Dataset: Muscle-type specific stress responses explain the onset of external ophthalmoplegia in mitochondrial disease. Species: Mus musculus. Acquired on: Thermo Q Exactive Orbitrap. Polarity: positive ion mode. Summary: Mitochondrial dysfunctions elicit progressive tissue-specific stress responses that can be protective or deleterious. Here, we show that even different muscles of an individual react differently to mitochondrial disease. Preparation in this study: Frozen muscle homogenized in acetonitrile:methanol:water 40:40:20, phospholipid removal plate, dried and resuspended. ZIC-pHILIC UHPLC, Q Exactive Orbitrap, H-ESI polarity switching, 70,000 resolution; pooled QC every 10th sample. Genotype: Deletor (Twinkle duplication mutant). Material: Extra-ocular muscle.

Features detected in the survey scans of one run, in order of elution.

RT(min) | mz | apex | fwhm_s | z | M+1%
11.35 | 210.977 | 1.4e5 | 8 | - | -
11.35 | 232.037 | 1.2e5 | 16 | - | -
11.35 | 511.096 | 9.7e4 | 13 | - | -
11.35 | 333.976 | 9.0e4 | 7 | - | -
11.37 | 205.082 | 6.9e5 | 11 | - | -
11.37 | 150.076 | 2.5e5 | 8 | - | -
11.37 | 117.066 | 2.4e5 | 12 | - | -
11.37 | 497.056 | 1.5e5 | 8 | - | -
11.37 | 458.080 | 8.2e4 | 7 | - | -
11.39 | 625.115 | 4.3e5 | 13 | - | -
11.39 | 164.092 | 3.5e5 | 18 | - | -
11.39 | 116.011 | 2.4e5 | 12 | - | -
11.39 | 400.075 | 1.5e5 | 8 | - | -
11.39 | 367.016 | 1.4e5 | 9 | - | -
11.39 | 331.002 | 1.3e5 | 40 | - | -
11.39 | 203.114 | 1.1e5 | 11 | - | -
11.39 | 248.032 | 8.3e4 | 8 | - | -
11.39 | 118.122 | 8.3e4 | 8 | - | -
11.39 | 476.161 | 7.8e4 | 12 | - | -
11.41 | 325.043 | 1.7e6 | 12 | 1 | 10
11.41 | 239.139 | 1.3e6 | 49 | 1 | 16
11.41 | 608.088 | 1.2e6 | 11 | 1 | 21
11.41 | 249.063 | 3.9e5 | 19 | - | -
11.41 | 204.086 | 3.6e5 | 12 | - | -
11.41 | 315.059 | 1.3e5 | 11 | - | -
11.41 | 176.092 | 1.2e5 | 11 | - | -
11.41 | 232.093 | 8.8e4 | 12 | - | -
11.41 | 218.211 | 7.9e4 | 23 | - | -
11.43 | 116.071 | 3.5e5 | 33 | - | -
11.43 | 342.069 | 3.0e5 | 12 | - | -
11.43 | 284.053 | 2.7e5 | 13 | - | -
11.43 | 302.063 | 2.5e5 | 13 | - | -
11.43 | 215.094 | 1.4e5 | 26 | - | -
11.43 | 202.107 | 1.2e5 | 11 | - | -
11.43 | 151.087 | 1.1e5 | 15 | - | -
11.43 | 432.220 | 9.8e4 | 9 | - | -
11.43 | 125.038 | 9.6e4 | 40 | - | -
11.43 | 172.170 | 9.2e4 | 19 | - | -
11.43 | 406.038 | 8.5e4 | 7 | - | -
11.43 | 420.162 | 7.9e4 | 19 | - | -
11.45 | 218.113 | 1.8e6 | 12 | 1 | 9
11.45 | 347.025 | 2.0e5 | 11 | - | -
11.45 | 268.104 | 1.4e5 | 16 | - | -
11.45 | 204.123 | 1.3e5 | 16 | - | -
11.45 | 626.117 | 1.0e5 | 7 | - | -
11.45 | 234.025 | 1.0e5 | 8 | - | -
11.45 | 141.066 | 1.0e5 | 9 | - | -
11.45 | 150.128 | 1.0e5 | 18 | - | -
11.45 | 324.059 | 9.6e4 | 8 | - | -
11.47 | 88.076 | 1.3e6 | 36 | - | -
11.47 | 70.065 | 6.0e5 | 14 | - | -
11.47 | 113.071 | 3.1e5 | 12 | - | -
11.47 | 418.155 | 2.3e5 | 12 | - | -
11.47 | 257.153 | 2.0e5 | 27 | - | -
11.47 | 200.103 | 1.6e5 | 13 | - | -
11.47 | 115.087 | 1.4e5 | 16 | - | -
11.47 | 615.154 | 1.3e5 | 12 | - | -
11.47 | 130.097 | 1.3e5 | 9 | - | -
11.47 | 158.092 | 1.2e5 | 8 | - | -
11.47 | 263.074 | 1.1e5 | 14 | - | -
11.47 | 195.016 | 7.7e4 | 11 | - | -
11.49 | 194.085 | 2.0e6 | 43 | - | -
11.49 | 177.100 | 4.2e5 | 12 | - | -
11.49 | 260.053 | 3.9e5 | 11 | - | -
11.49 | 164.107 | 2.9e5 | 21 | - | -
11.49 | 193.134 | 2.4e5 | 29 | - | -
11.49 | 241.031 | 1.9e5 | 9 | - | -
11.49 | 191.066 | 1.7e5 | 13 | - | -
11.49 | 133.097 | 1.6e5 | 13 | - | -
11.49 | 106.083 | 1.2e5 | 7 | - | -
11.49 | 487.116 | 1.2e5 | 11 | - | -
11.49 | 216.985 | 1.0e5 | 11 | - | -
11.49 | 282.035 | 9.7e4 | 8 | - | -
11.49 | 223.056 | 8.5e4 | 5 | - | -
11.49 | 160.073 | 8.2e4 | 8 | - | -
11.51 | 198.085 | 5.7e5 | 9 | - | -
11.51 | 366.108 | 1.9e5 | 15 | - | -
11.51 | 214.969 | 1.4e5 | 8 | - | -
11.51 | 167.107 | 1.3e5 | 39 | - | -
11.51 | 239.034 | 1.1e5 | 7 | - | -
11.51 | 212.032 | 8.9e4 | 19 | - | -
11.53 | 171.005 | 8.6e5 | 11 | - | -
11.53 | 192.987 | 1.8e5 | 11 | - | -
11.53 | 246.156 | 1.5e5 | 9 | - | -
11.53 | 262.103 | 1.4e5 | 23 | - | -
11.53 | 180.044 | 9.8e4 | 41 | - | -
11.53 | 210.998 | 7.9e4 | 8 | - | -
11.53 | 67.029 | 7.7e4 | 53 | - | -
11.54 | 360.150 | 1.7e6 | 20 | 1 | 14
11.54 | 168.044 | 9.5e5 | 12 | 1 | 6
11.54 | 188.032 | 2.7e5 | 12 | - | -
11.54 | 325.113 | 2.3e5 | 20 | - | -
11.54 | 270.100 | 2.1e5 | 13 | - | -
11.54 | 158.146 | 2.0e5 | 9 | - | -
11.54 | 255.064 | 1.9e5 | 11 | - | -
11.54 | 277.139 | 1.5e5 | 12 | - | -
11.54 | 119.058 | 1.2e5 | 13 | - | -
11.54 | 330.073 | 1.2e5 | 13 | - | -
11.56 | 176.067 | 1.7e5 | 9 | - | -
11.56 | 97.028 | 1.6e5 | 30 | - | -
11.56 | 381.079 | 1.4e5 | 14 | - | -
11.56 | 541.034 | 1.3e5 | 7 | - | -
11.56 | 146.081 | 1.3e5 | 52 | - | -
11.56 | 332.156 | 8.7e4 | 15 | - | -
11.58 | 365.105 | 1.5e6 | 19 | - | -
11.58 | 223.119 | 2.4e5 | 9 | - | -
11.58 | 101.035 | 1.9e5 | 8 | - | -
11.58 | 329.149 | 1.6e5 | 9 | - | -
11.58 | 224.103 | 1.3e5 | 8 | - | -
11.58 | 282.118 | 1.1e5 | 13 | - | -
11.58 | 342.139 | 8.1e4 | 19 | - | -
11.60 | 519.052 | 2.8e5 | 9 | - | -
11.60 | 235.092 | 2.2e5 | 9 | - | -
11.60 | 388.181 | 1.7e5 | 18 | - | -
11.60 | 521.068 | 1.4e5 | 12 | - | -
11.60 | 524.149 | 1.1e5 | 9 | - | -
11.62 | 114.066 | 1.9e6 | 9 | - | -
11.62 | 190.107 | 7.6e5 | 48 | 1 | 11
11.62 | 58.065 | 5.3e5 | 18 | - | -
11.62 | 245.042 | 9.7e4 | 11 | - | -
11.62 | 313.176 | 9.1e4 | 41 | - | -
11.64 | 97.028 | 6.4e5 | 6 | - | -
11.64 | 101.035 | 2.2e5 | 4 | - | -
11.64 | 560.142 | 8.7e4 | 9 | - | -
11.64 | 178.072 | 7.9e4 | 11 | - | -
11.66 | 691.170 | 1.4e5 | 6 | - | -
11.66 | 427.031 | 1.4e5 | 13 | - | -
11.66 | 366.080 | 1.2e5 | 12 | - | -
11.66 | 230.042 | 9.5e4 | 23 | - | -
11.66 | 332.185 | 8.8e4 | 22 | - | -
11.68 | 88.112 | 2.0e6 | 9 | - | -
11.68 | 138.049 | 1.5e6 | 12 | 1 | 6
11.68 | 241.049 | 5.5e5 | 11 | - | -
11.68 | 394.112 | 4.6e5 | 13 | 1 | 15
11.68 | 138.043 | 4.2e5 | 12 | - | -
11.68 | 158.147 | 4.0e5 | 11 | - | -
11.68 | 158.160 | 3.7e5 | 15 | - | -
11.68 | 166.086 | 2.3e5 | 121 | - | -
11.68 | 137.040 | 2.2e5 | 8 | - | -
11.68 | 428.026 | 2.2e5 | 9 | - | -
11.68 | 452.117 | 1.8e5 | 9 | - | -
11.68 | 87.262 | 1.0e5 | 12 | - | -
11.68 | 77.454 | 9.9e4 | 7 | - | -
11.70 | 719.083 | 6.8e5 | 11 | 1 | 33
11.70 | 233.067 | 4.3e5 | 12 | - | -
11.70 | 137.041 | 3.1e5 | 14 | - | -
11.70 | 119.035 | 1.6e5 | 9 | - | -
11.70 | 244.191 | 8.1e4 | 16 | - | -
11.70 | 198.076 | 8.0e4 | 9 | - | -
11.72 | 232.129 | 1.0e6 | 11 | 1 | 13
11.72 | 130.050 | 7.5e5 | 6 | - | -
11.72 | 349.077 | 4.6e5 | 13 | - | -
11.72 | 387.010 | 3.8e5 | 12 | - | -
11.72 | 349.072 | 3.4e5 | 14 | - | -
11.72 | 579.073 | 3.0e5 | 9 | - | -
11.72 | 248.053 | 2.8e5 | 20 | - | -
11.72 | 260.135 | 2.0e5 | 11 | - | -
11.72 | 412.050 | 1.5e5 | 13 | - | -
11.72 | 215.103 | 1.3e5 | 8 | - | -
11.72 | 115.039 | 1.1e5 | 12 | - | -
11.72 | 169.086 | 1.0e5 | 13 | - | -
11.72 | 154.053 | 8.7e4 | 12 | - | -
11.72 | 263.031 | 8.6e4 | 13 | - | -
11.74 | 59.061 | 1.9e6 | 6 | - | -
11.74 | 58.065 | 5.7e5 | 25 | - | -
11.74 | 231.026 | 5.7e5 | 14 | 1 | 9
11.74 | 159.151 | 2.4e5 | 19 | - | -
11.74 | 741.064 | 2.2e5 | 7 | - | -
11.74 | 349.083 | 2.1e5 | 8 | - | -
11.74 | 56.050 | 1.9e5 | 39 | - | -
11.74 | 247.129 | 1.8e5 | 8 | - | -
11.74 | 118.082 | 1.6e5 | 34 | - | -
11.74 | 338.076 | 1.5e5 | 12 | - | -
11.74 | 160.158 | 1.3e5 | 19 | - | -
11.74 | 192.032 | 1.3e5 | 28 | - | -
11.74 | 601.054 | 1.2e5 | 13 | - | -
11.74 | 182.024 | 1.2e5 | 54 | - | -
11.74 | 159.027 | 8.6e4 | 9 | - | -
11.74 | 82.014 | 8.4e4 | 32 | - | -
11.74 | 426.994 | 8.3e4 | 12 | - | -
11.74 | 137.053 | 8.2e4 | 11 | - | -
11.76 | 142.026 | 1.3e6 | 5 | - | -
11.76 | 128.953 | 1.0e6 | 5 | - | -
11.76 | 261.120 | 1.9e5 | 14 | - | -
11.76 | 330.073 | 9.6e4 | 28 | - | -
11.76 | 443.134 | 9.0e4 | 21 | - | -
11.78 | 393.018 | 1.9e6 | 15 | 1 | 13
11.78 | 88.076 | 6.5e5 | 54 | - | -
11.78 | 490.073 | 3.5e5 | 11 | 1 | 17
11.78 | 198.085 | 2.8e5 | 6 | - | -
11.78 | 428.037 | 1.8e5 | 28 | - | -
11.78 | 118.090 | 1.4e5 | 28 | - | -
11.78 | 260.197 | 1.1e5 | 11 | - | -
11.80 | 147.121 | 6.6e5 | 18 | - | -
11.80 | 415.000 | 4.3e5 | 15 | 1 | 13
11.80 | 250.093 | 2.5e5 | 16 | - | -
11.80 | 512.055 | 1.9e5 | 8 | - | -
11.80 | 298.097 | 1.5e5 | 18 | - | -
11.80 | 477.000 | 1.3e5 | 15 | - | -
11.80 | 85.065 | 1.1e5 | 20 | - | -
11.80 | 303.177 | 8.8e4 | 8 | - | -
11.82 | 324.059 | 4.7e5 | 12 | - | -
11.82 | 250.051 | 2.8e5 | 11 | - | -
11.82 | 213.016 | 2.2e5 | 18 | - | -
11.82 | 278.125 | 2.0e5 | 19 | - | -
11.82 | 163.061 | 1.1e5 | 11 | - | -
11.82 | 534.037 | 9.6e4 | 7 | - | -
11.84 | 253.008 | 5.9e5 | 21 | - | -
11.84 | 157.074 | 1.4e5 | 32 | - | -
11.84 | 304.161 | 1.4e5 | 22 | - | -
11.84 | 120.966 | 8.8e4 | 19 | - | -
11.84 | 124.041 | 8.6e4 | 33 | - | -
11.86 | 106.086 | 1.2e6 | 7 | - | -
11.86 | 140.143 | 2.4e5 | 48 | - | -
11.88 | 59.061 | 1.9e6 | 8 | - | -
11.88 | 164.008 | 1.2e6 | 13 | - | -
11.88 | 185.990 | 6.0e5 | 14 | - | -
11.88 | 205.035 | 2.0e5 | 16 | - | -
11.88 | 313.936 | 1.9e5 | 7 | - | -
11.88 | 346.041 | 1.5e5 | 21 | - | -
11.88 | 123.117 | 1.1e5 | 21 | - | -
11.88 | 436.982 | 1.0e5 | 15 | - | -
11.90 | 335.074 | 1.3e6 | 11 | 1 | 11
11.90 | 207.972 | 6.2e5 | 13 | - | -
11.90 | 274.990 | 3.4e5 | 16 | - | -
11.90 | 247.965 | 1.7e5 | 11 | - | -
11.90 | 219.097 | 1.3e5 | 12 | - | -
11.90 | 162.087 | 1.0e5 | 11 | - | -
11.90 | 296.972 | 8.8e4 | 14 | - | -
11.90 | 156.070 | 8.0e4 | 21 | - | -
11.92 | 357.055 | 3.8e5 | 11 | - | -
11.92 | 245.074 | 1.7e5 | 13 | 1 | 17
11.92 | 379.037 | 1.4e5 | 13 | - | -
11.94 | 159.151 | 2.1e5 | 7 | - | -
11.96 | 233.113 | 5.5e5 | 9 | 1 | 11
11.96 | 262.151 | 1.1e5 | 14 | - | -
11.97 | 278.063 | 2.0e5 | 21 | - | -
11.97 | 216.087 | 1.8e5 | 11 | - | -
11.97 | 175.082 | 1.8e5 | 9 | - | -
11.99 | 142.026 | 9.6e5 | 7 | - | -
11.99 | 523.206 | 1.5e5 | 20 | - | -
11.99 | 118.090 | 1.3e5 | 22 | - | -
11.99 | 158.165 | 1.3e5 | 18 | - | -
12.01 | 110.071 | 3.1e5 | 38 | - | -
12.01 | 305.949 | 8.7e4 | 13 | - | -
12.03 | 447.067 | 3.3e5 | 13 | 1 | 17
12.03 | 218.984 | 1.4e5 | 19 | - | -
12.03 | 128.948 | 1.1e5 | 11 | - | -
12.03 | 276.155 | 8.2e4 | 12 | - | -
12.05 | 276.970 | 1.3e5 | 8 | - | -
12.05 | 469.049 | 1.2e5 | 11 | - | -
12.05 | 144.102 | 9.9e4 | 15 | - | -
12.05 | 356.978 | 9.3e4 | 8 | - | -
12.07 | 200.975 | 1.6e6 | 13 | 1 | 5
12.07 | 240.967 | 8.0e5 | 14 | 1 | 6
12.07 | 320.933 | 6.1e5 | 12 | - | -
12.07 | 298.951 | 5.8e5 | 11 | - | -
12.07 | 233.149 | 5.1e5 | 11 | 1 | 11
12.07 | 243.026 | 3.3e5 | 21 | - | -
12.07 | 342.915 | 2.8e5 | 12 | - | -
12.07 | 334.996 | 1.2e5 | 9 | - | -
12.07 | 220.925 | 9.2e4 | 24 | - | -
12.09 | 220.019 | 1.1e5 | 11 | - | -
12.09 | 418.910 | 1.1e5 | 9 | - | -
12.09 | 203.007 | 8.9e4 | 25 | - | -
12.09 | 390.921 | 7.7e4 | 15 | - | -
12.11 | 522.203 | 7.7e5 | 18 | - | -
12.11 | 527.158 | 6.7e5 | 18 | 1 | 20
12.11 | 306.939 | 4.3e5 | 15 | - | -
12.11 | 293.084 | 2.7e5 | 11 | - | -
12.11 | 346.931 | 1.6e5 | 13 | - | -
12.11 | 440.892 | 8.3e4 | 11 | - | -
12.11 | 238.898 | 8.1e4 | 16 | - | -
12.13 | 283.019 | 1.4e6 | 19 | 1 | 9
12.13 | 305.001 | 7.1e5 | 18 | - | -
12.13 | 261.037 | 4.9e5 | 11 | - | -
12.13 | 313.029 | 1.2e5 | 11 | - | -
12.13 | 404.847 | 1.2e5 | 19 | - | -
12.13 | 424.959 | 1.1e5 | 13 | - | -
12.13 | 402.977 | 1.0e5 | 9 | - | -
12.13 | 217.950 | 9.3e4 | 15 | - | -
12.13 | 611.140 | 8.0e4 | 11 | - | -
12.15 | 106.972 | 1.6e6 | 12 | - | -
12.15 | 104.071 | 1.2e6 | 12 | - | -
12.15 | 262.907 | 1.1e6 | 22 | - | -
12.15 | 240.925 | 5.2e5 | 18 | - | -
12.15 | 326.983 | 2.2e5 | 13 | - | -
12.15 | 174.149 | 2.0e5 | 19 | - | -
12.15 | 549.140 | 1.1e5 | 16 | - | -
12.15 | 266.878 | 9.8e4 | 25 | - | -
12.15 | 239.932 | 9.2e4 | 19 | - | -
12.15 | 368.871 | 9.1e4 | 15 | - | -
12.15 | 346.027 | 8.3e4 | 8 | - | -
12.17 | 183.975 | 1.1e6 | 29 | - | -
12.17 | 74.071 | 7.9e5 | 40 | - | -
12.17 | 382.865 | 2.1e5 | 16 | - | -
12.17 | 449.077 | 1.9e5 | 11 | - | -
12.17 | 244.896 | 1.5e5 | 22 | - | -
12.17 | 584.088 | 1.5e5 | 13 | - | -
12.17 | 589.044 | 1.2e5 | 13 | - | -
12.17 | 166.934 | 1.0e5 | 27 | - | -
12.19 | 427.095 | 2.9e5 | 13 | 1 | 19
12.19 | 232.140 | 1.5e5 | 15 | - | -
12.19 | 471.059 | 1.1e5 | 9 | - | -
12.19 | 390.853 | 1.0e5 | 32 | - | -
12.19 | 144.952 | 9.5e4 | 20 | - | -
12.21 | 139.123 | 3.9e5 | 108 | - | -
12.21 | 346.889 | 1.7e5 | 21 | - | -
12.21 | 124.938 | 1.2e5 | 33 | - | -
12.21 | 405.009 | 1.0e5 | 14 | - | -
12.23 | 58.065 | 2.6e5 | 5 | - | -
12.23 | 328.853 | 2.5e5 | 21 | - | -
12.23 | 205.957 | 2.1e5 | 24 | - | -
12.23 | 128.961 | 1.2e5 | 6 | - | -
12.23 | 611.025 | 8.2e4 | 11 | - | -
12.25 | 200.041 | 2.1e5 | 51 | - | -
12.25 | 452.853 | 1.3e5 | 18 | - | -
12.25 | 412.835 | 8.4e4 | 27 | - | -
12.25 | 474.835 | 8.2e4 | 24 | - | -
12.25 | 514.854 | 7.9e4 | 20 | - | -
12.27 | 284.889 | 9.0e5 | 21 | - | -
12.27 | 274.975 | 1.7e5 | 15 | - | -
12.27 | 346.863 | 1.4e5 | 21 | - | -
12.27 | 325.915 | 7.8e4 | 18 | - | -
12.29 | 306.871 | 7.8e5 | 20 | - | -
12.29 | 245.949 | 3.3e5 | 26 | - | -
12.29 | 562.860 | 2.2e5 | 29 | - | -
12.29 | 288.860 | 1.2e5 | 25 | - | -
12.29 | 141.139 | 9.6e4 | 54 | - | -
12.29 | 245.083 | 9.1e4 | 12 | - | -
12.29 | 291.130 | 8.8e4 | 6 | - | -
12.29 | 314.967 | 7.7e4 | 13 | - | -
12.31 | 104.071 | 1.2e6 | 18 | - | -
12.31 | 248.912 | 9.6e5 | 33 | - | -
12.31 | 332.895 | 4.6e5 | 39 | - | -
12.31 | 178.059 | 4.5e5 | 48 | - | -
12.31 | 310.913 | 4.3e5 | 35 | - | -
12.31 | 416.877 | 3.4e5 | 34 | - | -
12.31 | 58.065 | 2.6e5 | 7 | - | -
12.31 | 252.993 | 1.6e5 | 15 | - | -
12.31 | 173.078 | 1.3e5 | 38 | - | -
12.31 | 136.048 | 1.3e5 | 26 | - | -
12.31 | 383.116 | 1.2e5 | 13 | - | -
12.31 | 225.035 | 1.1e5 | 13 | - | -
12.31 | 198.097 | 9.7e4 | 12 | - | -
12.31 | 347.897 | 8.7e4 | 12 | - | -
12.31 | 350.879 | 8.3e4 | 39 | - | -
12.31 | 181.008 | 8.3e4 | 19 | - | -
12.33 | 59.061 | 2.0e6 | 9 | - | -
12.33 | 270.894 | 7.6e5 | 35 | - | -
12.33 | 323.011 | 6.1e5 | 12 | - | -
12.33 | 394.895 | 1.9e5 | 29 | - | -
12.33 | 388.957 | 9.5e4 | 11 | - | -
12.33 | 368.845 | 8.2e4 | 25 | - | -
12.35 | 376.858 | 1.9e5 | 28 | - | -
12.35 | 168.942 | 1.7e5 | 8 | - | -
12.37 | 244.079 | 1.0e6 | 15 | - | -
12.37 | 309.017 | 4.4e5 | 14 | - | -
12.37 | 584.842 | 2.5e5 | 34 | - | -
12.37 | 344.993 | 1.4e5 | 11 | - | -
12.39 | 332.869 | 7.1e5 | 34 | - | -
12.39 | 386.047 | 6.3e5 | 12 | - | -
12.39 | 622.964 | 1.7e5 | 14 | - | -
12.39 | 371.017 | 9.2e4 | 9 | - | -
12.39 | 451.992 | 9.0e4 | 12 | - | -
12.39 | 560.963 | 8.3e4 | 13 | - | -
12.41 | 364.065 | 8.4e5 | 12 | 1 | 13
12.41 | 128.914 | 1.7e5 | 19 | - | -
12.41 | 128.946 | 1.6e5 | 7 | - | -
12.41 | 216.067 | 1.4e5 | 19 | - | -
12.41 | 478.877 | 1.2e5 | 27 | - | -
12.43 | 105.042 | 1.6e6 | 47 | 1 | 4
12.43 | 140.068 | 3.3e5 | 26 | - | -
12.43 | 430.011 | 2.0e5 | 8 | - | -
12.43 | 169.980 | 1.9e5 | 33 | - | -
12.43 | 152.057 | 1.6e5 | 8 | - | -
12.43 | 203.223 | 1.6e5 | 227 | - | -
12.43 | 292.876 | 1.1e5 | 32 | - | -
12.43 | 96.957 | 8.9e4 | 87 | - | -
12.43 | 530.829 | 7.8e4 | 33 | - | -
12.45 | 90.055 | 6.2e5 | 62 | - | -
12.45 | 408.029 | 4.0e5 | 13 | 1 | 14
12.45 | 69.045 | 3.9e5 | 95 | - | -
12.45 | 354.877 | 3.6e5 | 33 | - | -
12.45 | 438.859 | 3.3e5 | 34 | - | -
12.45 | 310.887 | 2.5e5 | 35 | - | -
12.45 | 209.973 | 2.0e5 | 34 | - | -
12.45 | 328.152 | 1.8e5 | 48 | - | -
12.45 | 544.823 | 1.2e5 | 23 | - | -
12.45 | 410.965 | 1.2e5 | 11 | - | -
12.45 | 469.021 | 8.6e4 | 9 | - | -
12.45 | 382.905 | 7.8e4 | 33 | - | -
12.47 | 358.918 | 8.1e5 | 33 | - | -
12.47 | 147.998 | 4.9e5 | 49 | - | -
12.47 | 610.865 | 4.5e5 | 27 | - | -
12.47 | 65.019 | 3.4e5 | 48 | - | -
12.47 | 500.859 | 3.2e5 | 30 | - | -
12.47 | 460.841 | 2.4e5 | 26 | - | -
12.47 | 522.841 | 2.3e5 | 19 | - | -
12.47 | 415.008 | 1.7e5 | 12 | - | -
